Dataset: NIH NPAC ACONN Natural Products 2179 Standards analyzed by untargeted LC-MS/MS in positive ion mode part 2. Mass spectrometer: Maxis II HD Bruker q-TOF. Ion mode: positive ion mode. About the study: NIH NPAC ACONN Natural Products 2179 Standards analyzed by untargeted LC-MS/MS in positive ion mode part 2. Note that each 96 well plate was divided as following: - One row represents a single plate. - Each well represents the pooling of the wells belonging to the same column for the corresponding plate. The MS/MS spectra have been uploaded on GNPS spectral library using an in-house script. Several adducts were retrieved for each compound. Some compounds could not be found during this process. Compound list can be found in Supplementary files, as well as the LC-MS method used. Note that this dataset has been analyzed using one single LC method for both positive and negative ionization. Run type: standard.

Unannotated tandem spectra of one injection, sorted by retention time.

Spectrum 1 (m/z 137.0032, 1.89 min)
76.9982: 6
77.9867: 34
78.9907: 10
82.8663: 6
86.0049: 29
86.9931: 87
87.9290: 8
88.0000: 12
95.0083: 100
95.9971: 74
96.9887: 9
97.0060: 24
102.9515: 12
104.0120: 38
106.9982: 7
108.0079: 8
116.0031: 24
116.9956: 6

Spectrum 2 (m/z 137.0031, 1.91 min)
74.9744: 4
77.9884: 41
78.0135: 6
78.9946: 4
79.0206: 5
86.0026: 18
86.9929: 100
87.9804: 8
94.9829: 8
95.0074: 82
95.9988: 57
97.0037: 17
101.9941: 5
104.0120: 47
109.9845: 10
116.0073: 12
121.9584: 5
125.0105: 5

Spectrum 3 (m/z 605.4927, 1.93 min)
123.9926: 8
137.9234: 19
150.9517: 6
152.9472: 59
155.9336: 15
168.9612: 10
170.9577: 100
173.9455: 10
188.9670: 19
247.9348: 9
299.9298: 7
489.4724: 8
536.4913: 9
545.4868: 73
545.9894: 21
546.5076: 7
565.9564: 9
575.4973: 14

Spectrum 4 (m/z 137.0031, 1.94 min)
73.9817: 6
74.9759: 5
77.0004: 13
83.9819: 8
86.0042: 58
86.0260: 7
86.9934: 100
87.1005: 5
87.9278: 5
87.9931: 5
90.0001: 7
95.0086: 95
95.9985: 62
102.9525: 18
104.0140: 57
105.0141: 10
116.0061: 28
125.0085: 13

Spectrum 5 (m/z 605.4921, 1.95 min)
137.9229: 14
152.9469: 43
155.9339: 24
170.9574: 100
171.9594: 7
188.9666: 9
245.9440: 6
283.0467: 5
319.9352: 7
321.9258: 7
453.9514: 7
545.4879: 58
545.9869: 7
546.4902: 5
565.9741: 9
566.4860: 7
566.9401: 5
575.4864: 15

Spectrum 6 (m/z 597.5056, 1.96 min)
136.9763: 8
146.0144: 7
147.0671: 10
172.9930: 13
247.9300: 11
305.6712: 8
333.0764: 11
395.4663: 9
451.4889: 12
453.9415: 10
481.5015: 8
498.4974: 28
519.4904: 55
519.9924: 18
528.5025: 100
529.0055: 50
545.9602: 10
565.9662: 9

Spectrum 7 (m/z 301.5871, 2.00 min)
79.0197: 36
85.0267: 36
98.9752: 78
110.9713: 46
116.9865: 46
128.9853: 79
146.9967: 81
152.9902: 44
155.0230: 63
158.0240: 36
158.9980: 48
165.0081: 55
168.9629: 46
170.9987: 43
201.0055: 77
207.0101: 56
219.0186: 76
237.0310: 100

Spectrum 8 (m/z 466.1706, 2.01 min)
71.0463: 29
83.0469: 19
98.9753: 32
143.0054: 31
158.0160: 21
177.0085: 23
179.0236: 19
182.9972: 18
219.0157: 30
237.0292: 100
246.0217: 38
264.0383: 60
281.1014: 30
318.0978: 79
354.1331: 32
391.1369: 28
427.1584: 52
464.1442: 44

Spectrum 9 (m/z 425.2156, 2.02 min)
71.0461: 50
75.0457: 14
85.0286: 100
97.0266: 8
127.0372: 12
129.0544: 28
137.0293: 9
147.0665: 27
163.0609: 13
171.0443: 11
175.0207: 9
177.0060: 9
178.9993: 11
182.9732: 9
193.0560: 9
219.0146: 9
255.0349: 8
289.0526: 8

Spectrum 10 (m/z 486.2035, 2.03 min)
71.0489: 9
79.0209: 100
81.0139: 6
83.0483: 31
85.0303: 17
129.0550: 36
157.0124: 12
195.0063: 14
211.0419: 8
213.0084: 8
241.0858: 8
260.9233: 5
314.0583: 6
325.1345: 5
349.1687: 5
360.1533: 5
390.1190: 8
426.2666: 8

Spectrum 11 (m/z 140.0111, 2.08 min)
76.9648: 8
78.9946: 11
88.9941: 9
93.0362: 11
95.0281: 9
97.0072: 100
99.0019: 38
104.9584: 9
108.9997: 9
109.0123: 11
109.9769: 8
110.0055: 11
119.0101: 10
122.9595: 13
124.9652: 17
124.9986: 20
127.9711: 20
129.9696: 9

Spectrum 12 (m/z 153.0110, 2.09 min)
78.9966: 16
79.0208: 6
88.9922: 6
97.0073: 100
101.0144: 33
104.9955: 18
108.9886: 16
109.0109: 19
110.0200: 41
115.0175: 6
118.0157: 8
122.9689: 4
123.0070: 14
125.9561: 8
140.9789: 25
141.0165: 39
141.9852: 12
142.9901: 5
